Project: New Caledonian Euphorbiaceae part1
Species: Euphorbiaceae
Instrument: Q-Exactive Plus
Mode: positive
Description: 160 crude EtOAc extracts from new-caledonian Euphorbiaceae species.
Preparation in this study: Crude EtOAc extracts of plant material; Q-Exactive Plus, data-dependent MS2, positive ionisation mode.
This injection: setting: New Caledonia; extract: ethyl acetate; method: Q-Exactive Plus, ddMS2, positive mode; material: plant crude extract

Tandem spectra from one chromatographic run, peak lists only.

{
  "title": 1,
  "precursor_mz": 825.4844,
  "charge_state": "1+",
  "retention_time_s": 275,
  "data": {"65.0007": 16, "65.9858": 25, "65.9888": 64, "115.1134": 18, "131.9165": 20, "287.2964": 19, "518.2946": 159, "573.3436": 26, "579.2502": 23, "601.3330": 26, "602.3316": 26, "618.3610": 114, "631.3761": 301, "632.3807": 42, "645.2457": 21, "686.4210": 82, "698.4252": 79, "714.4127": 33, "730.3744": 23, "781.4830": 22, "797.4897": 195, "798.4929": 98, "825.4838": 999}
}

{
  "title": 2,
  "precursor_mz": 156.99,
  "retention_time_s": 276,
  "data": {"72.9375": 34, "74.9380": 309, "78.9974": 58, "92.9484": 98, "97.0078": 128, "106.9921": 316, "113.9636": 30, "115.9641": 999, "125.0024": 411, "126.9553": 35, "133.9744": 197}
}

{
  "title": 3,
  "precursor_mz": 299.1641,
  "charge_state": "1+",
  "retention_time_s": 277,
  "data": {"147.0803": 42, "173.0958": 999, "174.0993": 70, "185.0959": 70, "187.1114": 216, "197.0959": 40, "199.1111": 55, "201.1272": 178, "211.1115": 206, "212.1178": 42, "213.1272": 182, "215.1071": 60, "215.1423": 41, "225.1266": 79, "243.1737": 195, "299.1647": 76}
}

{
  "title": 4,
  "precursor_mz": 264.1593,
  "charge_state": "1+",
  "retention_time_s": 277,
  "data": {"57.0705": 176, "93.0340": 48, "95.0494": 207, "111.0441": 109, "123.0440": 961, "124.0474": 41, "149.0230": 241, "166.0496": 999, "167.0534": 41, "264.1593": 146}
}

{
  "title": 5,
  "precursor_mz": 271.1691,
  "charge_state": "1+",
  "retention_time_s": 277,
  "data": {"57.0704": 31, "104.0709": 83, "173.0958": 999, "174.0993": 69, "185.0957": 272, "187.1114": 199, "199.1115": 37, "200.1187": 67, "201.1270": 161, "213.1272": 71, "227.1425": 34, "229.1584": 104, "243.1745": 150, "271.1691": 80}
}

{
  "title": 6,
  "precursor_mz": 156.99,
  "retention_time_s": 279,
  "data": {"74.9380": 286, "78.9974": 62, "92.9483": 110, "97.0078": 127, "106.9921": 305, "115.9641": 999, "125.0024": 400, "126.9554": 44, "133.9744": 208}
}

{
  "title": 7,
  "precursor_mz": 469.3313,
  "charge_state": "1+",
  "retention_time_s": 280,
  "data": {"81.0703": 119, "93.0701": 36, "95.0858": 288, "107.0857": 147, "109.1014": 106, "119.0855": 143, "121.1011": 235, "123.1168": 37, "133.1010": 155, "135.1162": 128, "145.1011": 80, "147.1166": 141, "149.1326": 85, "159.1166": 93, "161.1323": 165, "163.1475": 74, "171.1171": 39, "173.1323": 137, "175.1478": 999, "176.1513": 220, "177.1273": 100, "185.1325": 73, "187.1477": 77, "189.1269": 76, "189.1636": 78, "191.1431": 105, "199.1478": 67, "215.1793": 39, "217.1584": 282, "218.1621": 96, "221.1532": 339, "222.1572": 105, "233.1536": 34, "257.1889": 68, "365.2824": 160, "366.2867": 33}
}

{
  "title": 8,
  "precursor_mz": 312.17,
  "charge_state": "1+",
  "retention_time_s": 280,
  "data": {"183.0801": 66, "197.0959": 328, "198.1020": 32, "211.1110": 56, "224.1188": 33, "225.1260": 48, "239.1427": 999, "240.1461": 89, "254.0567": 39, "298.0464": 217}
}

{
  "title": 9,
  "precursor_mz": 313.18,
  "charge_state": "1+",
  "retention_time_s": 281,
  "data": {"69.0703": 35, "182.0720": 31, "183.0799": 83, "184.0859": 37, "195.0801": 44, "197.0959": 380, "198.1002": 89, "211.1119": 60, "213.1267": 40, "218.8685": 30, "224.1192": 35, "225.1267": 79, "237.1268": 43, "239.1427": 999, "240.1462": 318, "251.1422": 41, "254.0570": 88, "282.0514": 83, "298.0467": 562, "299.0507": 63}
}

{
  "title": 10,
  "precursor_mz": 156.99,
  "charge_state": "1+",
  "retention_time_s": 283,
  "data": {"74.9380": 320, "78.9973": 55, "92.9483": 111, "97.0078": 108, "106.9921": 293, "115.9641": 999, "125.0024": 371, "126.9553": 34, "133.9744": 230}
}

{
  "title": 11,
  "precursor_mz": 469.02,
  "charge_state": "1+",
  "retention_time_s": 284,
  "data": {"64.0647": 279, "95.0857": 88, "107.0855": 33, "119.0856": 36, "161.1328": 33, "175.1479": 38, "220.0341": 52, "335.0318": 179, "336.0344": 137, "337.0288": 195, "357.0109": 32, "363.9687": 126, "385.0085": 37, "387.0062": 92, "392.9911": 43, "393.9953": 151, "394.9874": 999, "395.9899": 100, "469.0235": 207}
}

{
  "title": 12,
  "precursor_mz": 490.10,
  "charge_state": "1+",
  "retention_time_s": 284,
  "data": {"63.8928": 38, "63.8966": 256, "63.8985": 58, "74.0608": 99, "320.0445": 83, "338.9828": 70, "339.9896": 999, "340.9950": 216, "355.0130": 224, "366.9766": 470}
}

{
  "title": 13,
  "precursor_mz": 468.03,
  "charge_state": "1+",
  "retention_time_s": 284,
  "data": {"52.9894": 39, "64.0569": 367, "64.0607": 199, "102.9515": 39, "168.7991": 48, "220.0341": 159, "275.0091": 78, "281.1549": 41, "307.0366": 92, "335.0313": 701, "336.0345": 63, "337.0280": 200, "353.4126": 37, "357.0117": 219, "361.9703": 173, "362.9756": 48, "363.9695": 78, "385.0075": 141, "386.0129": 60, "387.0083": 40, "392.9441": 65, "392.9902": 999, "393.9932": 424, "394.9866": 892, "468.0284": 155}
}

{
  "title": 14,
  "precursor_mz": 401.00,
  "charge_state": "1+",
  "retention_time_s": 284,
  "data": {"326.9634": 67, "340.9934": 155, "341.9869": 999, "342.9902": 88, "353.9507": 32, "357.0108": 46, "367.9800": 50, "368.9741": 305}
}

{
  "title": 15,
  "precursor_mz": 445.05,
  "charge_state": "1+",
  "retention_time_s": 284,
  "data": {"310.9873": 44, "320.0433": 78, "338.9811": 77, "339.9895": 999, "340.9963": 214, "355.0118": 87, "366.9767": 469, "367.9792": 51}
}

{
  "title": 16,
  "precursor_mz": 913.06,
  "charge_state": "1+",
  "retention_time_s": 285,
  "data": {"65.8851": 69, "220.0336": 47, "335.0305": 175, "337.0289": 56, "363.0233": 41, "385.0086": 468, "386.0111": 130, "387.0059": 156, "392.9903": 891, "393.9936": 168, "394.9876": 738, "395.9924": 57, "438.9971": 54, "467.0268": 999, "468.0293": 242, "469.0244": 808, "470.0262": 95}
}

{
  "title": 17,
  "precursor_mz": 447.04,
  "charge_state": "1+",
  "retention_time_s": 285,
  "data": {"312.9846": 30, "325.9915": 31, "339.9895": 67, "340.9944": 123, "341.9868": 999, "342.9923": 201, "357.0116": 83, "367.9784": 36, "368.9744": 410}
}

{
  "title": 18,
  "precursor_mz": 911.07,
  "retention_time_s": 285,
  "data": {"220.0341": 36, "335.0315": 109, "361.9715": 50, "385.0083": 297, "386.0143": 47, "392.9904": 859, "393.9932": 73, "438.9950": 51, "467.0269": 999, "468.0287": 91}
}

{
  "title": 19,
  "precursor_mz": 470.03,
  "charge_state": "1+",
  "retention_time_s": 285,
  "data": {"107.0858": 34, "119.0859": 34, "121.1016": 40, "147.1161": 57, "161.1335": 36, "220.0340": 129, "277.0073": 33, "297.9435": 31, "309.0339": 31, "335.0322": 253, "336.0374": 66, "337.0294": 296, "338.0335": 39, "359.0091": 61, "363.9709": 186, "385.0082": 45, "387.0047": 120, "394.9878": 999, "395.9914": 322, "396.9863": 288, "470.0272": 123}
}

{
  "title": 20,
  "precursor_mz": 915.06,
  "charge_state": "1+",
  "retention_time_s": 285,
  "data": {"64.0638": 258, "64.0657": 60, "220.0342": 34, "335.0327": 47, "337.0301": 44, "363.9702": 82, "385.0085": 279, "386.0117": 84, "387.0053": 209, "388.0084": 82, "392.9906": 378, "393.9919": 143, "394.9879": 999, "395.9914": 216, "396.9884": 151, "440.9937": 36, "467.0263": 434, "468.0292": 223, "469.0248": 943, "470.0273": 269, "471.0239": 223}
}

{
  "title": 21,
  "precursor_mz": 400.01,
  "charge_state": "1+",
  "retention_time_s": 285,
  "data": {"320.0442": 69, "324.9652": 77, "326.9633": 34, "339.9899": 999, "340.9935": 304, "341.9871": 633, "351.9534": 37, "355.0141": 36, "357.0096": 32, "366.9770": 273, "367.9801": 117, "368.9742": 202}
}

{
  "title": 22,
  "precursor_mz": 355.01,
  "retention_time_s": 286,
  "data": {"239.1064": 39, "263.1429": 46, "291.1375": 32, "320.0446": 107, "339.9900": 999, "340.9933": 77, "355.0135": 271}
}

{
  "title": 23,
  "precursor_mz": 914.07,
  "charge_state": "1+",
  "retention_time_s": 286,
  "data": {"220.0346": 38, "335.0314": 158, "337.0296": 45, "385.0080": 415, "386.0117": 54, "387.0070": 192, "392.9902": 676, "393.9935": 195, "394.9878": 831, "395.9902": 136, "396.9846": 53, "440.9921": 43, "467.0276": 672, "468.0306": 232, "468.9619": 41, "469.0247": 999, "470.0257": 219, "471.0223": 85, "829.4354": 31}
}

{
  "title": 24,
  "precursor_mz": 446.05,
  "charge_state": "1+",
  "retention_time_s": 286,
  "data": {"95.0857": 35, "135.0801": 31, "183.0287": 39, "339.9895": 999, "340.9946": 419, "341.9868": 792, "342.9946": 51, "355.0123": 58, "356.0190": 36, "366.9767": 450, "367.9785": 136, "368.9738": 397}
}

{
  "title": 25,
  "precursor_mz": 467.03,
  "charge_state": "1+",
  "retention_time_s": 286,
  "data": {"80.0882": 46, "102.0317": 42, "220.0342": 59, "243.0815": 44, "307.0351": 56, "335.0317": 447, "361.9691": 68, "385.0068": 110, "392.9896": 999, "393.9934": 84, "397.8693": 61, "429.4520": 50, "467.0255": 300}
}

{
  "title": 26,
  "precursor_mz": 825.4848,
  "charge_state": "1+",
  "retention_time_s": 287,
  "data": {"64.0891": 100, "219.1114": 14, "431.2632": 30, "504.2793": 414, "505.2833": 44, "559.3220": 100, "585.3359": 13, "587.3165": 149, "613.3672": 58, "618.3585": 150, "619.3599": 18, "631.3797": 99, "684.4048": 15, "698.4200": 51, "727.4145": 14, "797.4894": 225, "798.4968": 68, "825.4846": 999}
}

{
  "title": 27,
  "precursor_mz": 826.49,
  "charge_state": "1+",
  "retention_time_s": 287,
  "data": {"296.1596": 20, "429.2475": 24, "504.2792": 646, "505.2824": 237, "559.3217": 183, "560.3254": 74, "585.3455": 21, "587.3116": 182, "588.3190": 94, "613.3643": 60, "618.3602": 255, "619.3608": 89, "631.3785": 118, "632.3789": 54, "698.4187": 85, "699.4251": 54, "714.4113": 25, "797.4897": 252, "798.4899": 185, "799.4957": 20, "826.4863": 999}
}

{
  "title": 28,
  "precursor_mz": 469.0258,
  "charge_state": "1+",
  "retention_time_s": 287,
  "data": {"64.0626": 190, "64.0663": 526, "95.0859": 67, "109.0220": 55, "121.1015": 49, "175.1473": 50, "187.1483": 53, "335.0314": 115, "337.0294": 202, "363.9690": 76, "386.0099": 76, "387.3740": 54, "393.9919": 78, "394.9869": 999, "395.9883": 59, "469.0230": 230}
}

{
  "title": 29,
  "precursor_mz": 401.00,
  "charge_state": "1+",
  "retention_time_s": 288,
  "data": {"100.1123": 42, "313.1064": 36, "326.9623": 65, "340.9938": 142, "341.9868": 999, "342.9911": 68, "353.9497": 30, "357.0099": 32, "367.9811": 46, "368.9737": 327}
}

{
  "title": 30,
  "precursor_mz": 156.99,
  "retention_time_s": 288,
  "data": {"74.9380": 302, "78.9975": 46, "92.9484": 109, "97.0079": 96, "106.9921": 254, "115.9641": 999, "125.0025": 318, "133.9745": 204}
}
